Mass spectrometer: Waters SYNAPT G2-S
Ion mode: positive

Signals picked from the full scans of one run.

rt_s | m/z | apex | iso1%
400 | 428.278 | 3.3e4 | -
400 | 279.158 | 1.4e4 | -
400 | 451.193 | 1.2e4 | -
400 | 437.177 | 9.8e3 | -
405 | 355.263 | 3.6e6 | 26
405 | 373.273 | 9.6e5 | 23
405 | 431.276 | 3.0e5 | -
405 | 337.252 | 2.0e5 | 22
405 | 391.283 | 1.5e5 | 22
405 | 319.242 | 7.0e4 | -
405 | 213.164 | 3.8e4 | -
405 | 241.195 | 3.2e4 | -
405 | 299.198 | 2.0e4 | -
405 | 295.151 | 1.9e4 | 16
405 | 159.117 | 1.9e4 | -
405 | 128.063 | 1.8e4 | -
405 | 145.102 | 1.8e4 | -
405 | 245.153 | 1.8e4 | 20
405 | 204.087 | 1.7e4 | -
405 | 247.169 | 1.7e4 | -
405 | 227.179 | 1.7e4 | -
405 | 261.184 | 1.6e4 | -
405 | 199.148 | 1.6e4 | -
405 | 301.216 | 1.6e4 | -
405 | 141.070 | 1.5e4 | -
405 | 259.169 | 1.4e4 | -
405 | 227.143 | 1.1e4 | -
405 | 157.101 | 1.1e4 | -
405 | 185.132 | 1.1e4 | -
405 | 239.179 | 1.1e4 | -
405 | 209.132 | 1.0e4 | -
405 | 131.086 | 9.9e3 | -
405 | 273.184 | 9.6e3 | -
405 | 138.055 | 9.3e3 | -
405 | 173.133 | 9.3e3 | -
405 | 129.069 | 9.2e3 | -
405 | 211.148 | 9.1e3 | -
405 | 165.070 | 8.8e3 | -
405 | 171.117 | 8.6e3 | -
405 | 155.086 | 8.4e3 | -
405 | 215.179 | 8.4e3 | -
405 | 147.117 | 8.2e3 | -
405 | 183.118 | 8.1e3 | -
405 | 152.062 | 8.1e3 | -
405 | 225.163 | 8.1e3 | -
405 | 142.077 | 7.7e3 | -
405 | 459.219 | 7.6e3 | -
405 | 119.086 | 7.5e3 | -
405 | 143.086 | 7.3e3 | -
405 | 153.070 | 7.3e3 | -
405 | 207.138 | 7.2e3 | -
405 | 133.102 | 7.2e3 | -
405 | 169.101 | 7.1e3 | -
405 | 187.148 | 7.1e3 | -
405 | 105.070 | 6.8e3 | -
405 | 189.164 | 6.2e3 | -
405 | 175.148 | 5.8e3 | -
405 | 223.148 | 5.8e3 | -
405 | 409.183 | 5.8e3 | -
405 | 323.145 | 5.5e3 | -
405 | 221.154 | 5.4e3 | -
409 | 358.258 | 2.9e6 | 19
409 | 593.328 | 7.6e4 | 30
409 | 561.340 | 6.2e4 | -
409 | 591.312 | 2.9e4 | -
409 | 219.174 | 2.4e4 | -
409 | 439.193 | 1.8e4 | -
409 | 353.193 | 1.6e4 | 20
409 | 161.133 | 1.3e4 | -
409 | 321.167 | 1.0e4 | -
409 | 317.250 | 7.9e3 | -
409 | 391.135 | 7.9e3 | -
409 | 281.227 | 7.1e3 | -
409 | 253.195 | 6.9e3 | -
413 | 607.307 | 2.1e5 | 29
413 | 485.234 | 5.4e4 | -
413 | 300.159 | 4.4e4 | -
413 | 415.193 | 3.0e4 | -
413 | 531.293 | 2.6e4 | -
413 | 651.369 | 1.7e4 | -
413 | 322.141 | 1.4e4 | -
413 | 549.304 | 1.2e4 | -
413 | 453.172 | 1.2e4 | -
413 | 391.207 | 7.2e3 | -
413 | 409.220 | 6.8e3 | -
413 | 239.163 | 5.8e3 | -
418 | 441.209 | 6.1e4 | 21
418 | 251.127 | 2.3e4 | -
418 | 329.250 | 1.4e4 | -
418 | 430.294 | 1.1e4 | -
418 | 265.178 | 1.0e4 | -
418 | 365.195 | 1.0e4 | -
418 | 377.229 | 7.4e3 | -
418 | 261.110 | 6.7e3 | -
418 | 382.259 | 6.4e3 | -
418 | 336.157 | 6.1e3 | -
421 | 340.248 | 8.0e4 | 34
421 | 255.211 | 5.7e4 | -
421 | 437.214 | 5.6e4 | 22
421 | 589.297 | 3.5e4 | -
